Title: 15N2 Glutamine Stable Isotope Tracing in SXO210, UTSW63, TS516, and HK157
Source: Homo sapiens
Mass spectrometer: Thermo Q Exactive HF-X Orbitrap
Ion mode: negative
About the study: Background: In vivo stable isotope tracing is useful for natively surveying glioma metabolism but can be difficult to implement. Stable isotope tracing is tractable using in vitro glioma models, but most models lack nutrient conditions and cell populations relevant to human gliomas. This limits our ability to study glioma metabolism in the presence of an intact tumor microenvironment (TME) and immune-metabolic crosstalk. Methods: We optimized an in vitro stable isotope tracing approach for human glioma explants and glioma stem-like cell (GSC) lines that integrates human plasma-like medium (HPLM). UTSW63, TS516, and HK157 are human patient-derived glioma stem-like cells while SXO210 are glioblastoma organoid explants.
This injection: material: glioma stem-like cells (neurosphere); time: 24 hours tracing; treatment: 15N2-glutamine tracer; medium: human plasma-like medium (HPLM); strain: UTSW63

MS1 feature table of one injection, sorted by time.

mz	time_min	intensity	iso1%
181.035	1.78	1.6e5	-
100.940	1.78	1.2e5	-
161.994	1.78	1.1e5	-
96.985	1.78	1.1e5	-
141.923	1.78	1.0e5	-
87.046	1.78	6.2e4	-
791.563	1.78	4.2e4	-
200.129	1.80	4.2e5	-
220.887	1.80	3.9e5	-
232.037	1.80	3.8e5	-
82.954	1.80	2.7e5	-
224.849	1.80	2.5e5	-
478.293	1.80	2.0e5	-
480.309	1.80	1.1e5	-
126.009	1.80	1.1e5	-
138.944	1.80	9.1e4	-
117.034	1.80	8.0e4	-
377.037	1.80	6.9e4	-
77.636	1.80	6.6e4	-
300.893	1.80	6.5e4	-
141.020	1.80	6.2e4	-
208.997	1.80	5.9e4	-
171.102	1.82	3.5e5	-
236.861	1.82	3.3e5	-
102.950	1.82	2.9e5	-
238.858	1.82	2.5e5	-
222.884	1.82	2.2e5	-
110.007	1.82	2.0e5	-
174.954	1.82	1.9e5	-
205.026	1.82	1.5e5	-
183.926	1.82	1.4e5	-
183.013	1.82	1.0e5	-
300.890	1.82	7.4e4	-
80.965	1.82	7.0e4	-
76.971	1.82	6.9e4	-
500.278	1.82	6.9e4	-
77.014	1.82	6.8e4	-
136.995	1.82	5.9e4	-
223.098	1.82	5.8e4	-
141.092	1.82	5.7e4	-
160.949	1.82	5.3e4	-
199.900	1.82	4.9e4	-
384.831	1.82	4.5e4	-
88.048	1.82	4.1e4	-
96.977	1.84	3.5e5	-
125.001	1.84	3.0e5	-
114.010	1.84	1.3e5	-
158.911	1.84	9.8e4	-
214.028	1.84	8.3e4	-
126.019	1.84	6.4e4	-
92.025	1.84	5.6e4	-
112.985	1.86	5.8e5	-
464.278	1.86	4.6e5	23
108.983	1.86	9.4e4	-
261.029	1.86	5.7e4	-
205.022	1.86	5.6e4	-
212.038	1.86	5.3e4	-
135.045	1.86	4.7e4	-
139.978	1.86	4.0e4	-
213.963	1.88	6.2e5	-
148.999	1.88	3.4e5	-
255.087	1.88	1.1e5	-
182.019	1.88	8.3e4	-
126.030	1.88	6.3e4	-
222.015	1.88	6.2e4	-
182.988	1.88	6.0e4	-
192.005	1.88	5.4e4	-
99.020	1.88	4.1e4	-
861.549	1.88	3.1e4	-
93.009	1.90	4.3e5	-
139.938	1.90	2.4e5	-
248.581	1.90	2.1e5	-
158.975	1.90	1.1e5	-
196.026	1.90	9.3e4	-
129.029	1.90	7.5e4	-
621.304	1.90	7.4e4	-
165.007	1.90	6.1e4	-
253.217	1.90	5.6e4	-
244.982	1.90	4.0e4	-
235.037	1.90	3.9e4	-
285.126	1.91	3.9e5	-
261.035	1.91	1.8e5	-
124.995	1.91	1.2e5	-
141.937	1.91	7.6e4	-
760.513	1.91	6.2e4	-
155.036	1.91	5.2e4	-
105.018	1.91	5.2e4	-
159.102	1.91	5.1e4	-
157.006	1.91	5.0e4	-
115.003	1.91	3.7e4	-
197.010	1.93	4.0e5	-
96.977	1.93	3.1e5	-
212.079	1.93	2.6e5	-
145.087	1.93	2.1e5	-
115.920	1.93	1.0e5	-
135.974	1.93	8.0e4	-
197.048	1.93	7.2e4	-
184.026	1.93	4.5e4	-
76.982	1.93	3.9e4	-
141.048	1.93	3.7e4	-
136.970	1.93	3.5e4	-
193.015	1.93	3.5e4	-
342.228	1.93	3.5e4	-
109.942	1.95	1.1e5	-
264.158	1.95	8.1e4	-
122.024	1.95	7.4e4	-
116.959	1.95	6.7e4	-
209.932	1.95	3.6e4	-
351.038	1.97	7.3e4	-
188.010	1.97	7.0e4	-
185.057	1.97	6.7e4	-
110.024	1.97	6.0e4	-
136.044	1.97	6.0e4	-
241.573	1.97	5.6e4	-
223.099	1.97	5.5e4	-
225.149	1.97	4.4e4	-
199.134	1.97	4.0e4	-
160.010	1.99	4.1e5	-
211.965	1.99	1.8e5	-
212.015	1.99	1.7e5	-
121.999	1.99	1.5e5	-
135.916	1.99	6.0e4	-
180.024	1.99	5.9e4	-
168.949	1.99	5.2e4	-
170.019	1.99	5.2e4	-
135.986	1.99	4.8e4	-
159.031	1.99	4.1e4	-
151.040	1.99	3.9e4	-
254.906	1.99	3.4e4	-
154.966	1.99	3.3e4	-
204.019	2.01	3.6e5	-
213.018	2.01	3.2e5	-
89.024	2.01	3.0e5	-
272.032	2.01	2.6e5	-
125.996	2.01	1.8e5	-
174.509	2.01	7.8e4	-
152.994	2.01	7.1e4	-
161.018	2.01	5.1e4	-
78.959	2.01	3.9e4	-
131.071	2.01	3.7e4	-
133.999	2.01	3.3e4	-
188.951	2.03	3.7e5	-
190.948	2.03	2.5e5	-
121.004	2.03	2.3e5	-
232.924	2.03	2.0e5	-
212.027	2.03	1.4e5	-
450.262	2.03	9.7e4	-
129.030	2.03	7.5e4	-
215.021	2.03	6.0e4	-
111.937	2.03	5.9e4	-
184.984	2.03	5.7e4	-
162.982	2.03	5.7e4	-
497.167	2.03	5.5e4	-
117.055	2.03	4.9e4	-
298.156	2.03	4.8e4	-
787.533	2.03	4.5e4	-
154.087	2.03	4.5e4	-
205.159	2.03	4.0e4	-
168.993	2.03	3.6e4	-
209.023	2.03	3.4e4	-
137.024	2.05	4.9e5	-
199.007	2.05	2.7e5	-
376.033	2.05	2.6e5	-
190.016	2.05	2.6e5	20
241.072	2.05	2.3e5	-
163.015	2.05	1.4e5	-
237.124	2.05	1.2e5	-
136.991	2.05	1.1e5	-
197.079	2.05	9.1e4	-
245.021	2.05	8.8e4	-
129.058	2.05	8.0e4	-
249.077	2.05	7.7e4	-
214.025	2.05	7.7e4	-
599.320	2.05	6.9e4	-
291.200	2.05	5.9e4	-
240.016	2.05	5.4e4	-
313.078	2.05	5.0e4	-
159.066	2.05	4.9e4	-
305.033	2.05	4.3e4	-
170.996	2.05	4.2e4	-
424.247	2.05	3.5e4	-
292.891	2.05	3.0e4	-
217.026	2.07	4.7e5	11
211.963	2.07	2.4e5	-
163.076	2.07	2.4e5	-
180.005	2.07	2.3e5	-
127.999	2.07	1.5e5	-
157.087	2.07	1.5e5	-
156.998	2.07	1.2e5	-
108.983	2.07	8.6e4	-
135.915	2.07	8.4e4	-
168.948	2.07	7.7e4	-
212.030	2.07	7.0e4	-
181.063	2.07	6.6e4	-
522.283	2.07	6.6e4	-
452.278	2.07	5.8e4	-
211.061	2.07	5.7e4	-
101.042	2.07	5.4e4	-
199.026	2.07	4.6e4	-
145.050	2.07	4.5e4	-
